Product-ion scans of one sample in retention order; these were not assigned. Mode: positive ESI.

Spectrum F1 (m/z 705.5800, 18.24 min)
(125.000,23)
(184.074,999)
(185.077,258)
(186.078,119)

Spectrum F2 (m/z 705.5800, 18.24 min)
(184.029,999)
(185.068,270)
(186.064,90)
(686.607,61)
(687.582,112)

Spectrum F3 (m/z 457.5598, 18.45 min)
(121.000,999)
(122.030,31)
(383.297,23)
(384.304,37)
(385.062,22)
(397.193,37)
(399.274,32)
(439.237,69)

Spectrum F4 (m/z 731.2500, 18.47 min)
(184.044,576)
(185.059,106)
(237.067,72)
(238.050,37)
(682.080,999)
(712.572,71)

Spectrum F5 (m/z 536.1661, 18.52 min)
(147.066,158)
(149.045,433)
(167.056,46)
(221.085,133)
(223.064,98)
(225.044,30)
(239.096,31)
(281.052,999)
(299.063,588)
(326.967,115)
(341.019,157)
(344.977,143)
(355.071,28)
(359.030,94)
(415.038,473)
(503.109,29)

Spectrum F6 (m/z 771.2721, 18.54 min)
(96.887,70)
(100.017,77)
(108.890,55)
(136.940,80)
(162.956,706)
(184.074,999)
(276.183,68)
(549.488,101)
(553.283,65)
(711.432,244)
(712.449,199)

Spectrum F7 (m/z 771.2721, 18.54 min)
(184.060,45)
(590.621,56)
(711.471,999)
(712.508,557)
(753.604,28)

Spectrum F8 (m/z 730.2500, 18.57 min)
(184.099,285)
(237.077,105)
(681.213,999)
(711.680,26)

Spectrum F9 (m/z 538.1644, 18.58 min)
(147.066,275)
(148.065,40)
(149.045,700)
(150.044,101)
(151.042,177)
(167.056,73)
(221.085,154)
(222.084,39)
(223.067,120)
(224.064,27)
(225.059,56)
(227.040,31)
(239.095,35)
(281.052,899)
(282.052,427)
(283.049,999)
(299.062,498)
(300.063,242)
(301.060,562)
(326.966,72)
(327.967,72)
(328.964,182)
(341.019,95)
(342.019,59)
(343.016,207)
(344.978,100)
(345.978,72)
(346.975,219)
(357.069,39)
(359.029,44)
(360.030,28)
(361.027,121)
(415.037,87)
(416.038,125)
(417.036,689)
(505.107,42)

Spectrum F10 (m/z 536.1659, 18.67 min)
(147.066,163)
(149.045,437)
(167.056,39)
(221.085,141)
(223.064,93)
(225.043,27)
(239.096,34)
(281.052,999)
(299.062,565)
(326.966,121)
(341.019,157)
(344.977,134)
(355.071,26)
(359.029,91)
(415.038,454)
(503.108,25)

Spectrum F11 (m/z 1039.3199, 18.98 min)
(685.097,268)
(727.573,999)
(728.961,202)
(754.674,222)
(780.700,409)
(782.725,217)
(803.787,228)
(806.637,329)
(807.586,326)
(814.671,244)
(839.847,291)
(851.724,223)
(896.562,429)
(910.640,381)
(924.574,208)
(940.318,250)
(952.620,229)
(953.662,543)
(954.422,506)
(956.845,221)
(965.591,344)
(978.677,335)
(979.362,628)
(979.993,372)
(981.615,253)
(985.722,378)
(998.555,444)
(1001.547,212)
(1003.856,404)
(1007.693,265)
(1008.552,751)
(1011.935,221)
(1020.721,396)
(1021.435,577)
(1022.833,216)
(1028.931,214)

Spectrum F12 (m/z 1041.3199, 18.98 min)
(423.113,147)
(594.053,141)
(623.345,146)
(676.291,140)
(712.882,337)
(732.417,215)
(806.674,330)
(807.763,316)
(829.808,268)
(830.658,662)
(858.612,159)
(863.814,199)
(877.667,226)
(880.714,161)
(891.771,454)
(894.610,136)
(899.559,551)
(907.845,142)
(910.984,212)
(913.450,251)
(938.531,186)
(955.528,342)
(956.418,743)
(957.543,134)
(959.126,228)
(960.770,149)
(980.793,340)
(981.520,730)
(983.045,473)
(983.827,249)
(987.701,331)
(989.619,236)
(995.777,183)
(996.944,245)
(1010.606,601)
(1023.480,999)

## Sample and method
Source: Homo sapiens
MS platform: LTQ Velos ETD
Material: cerebrospinal fluid
Clinical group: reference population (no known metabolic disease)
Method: lipidomics LC-MS/MS positive mode
Dataset: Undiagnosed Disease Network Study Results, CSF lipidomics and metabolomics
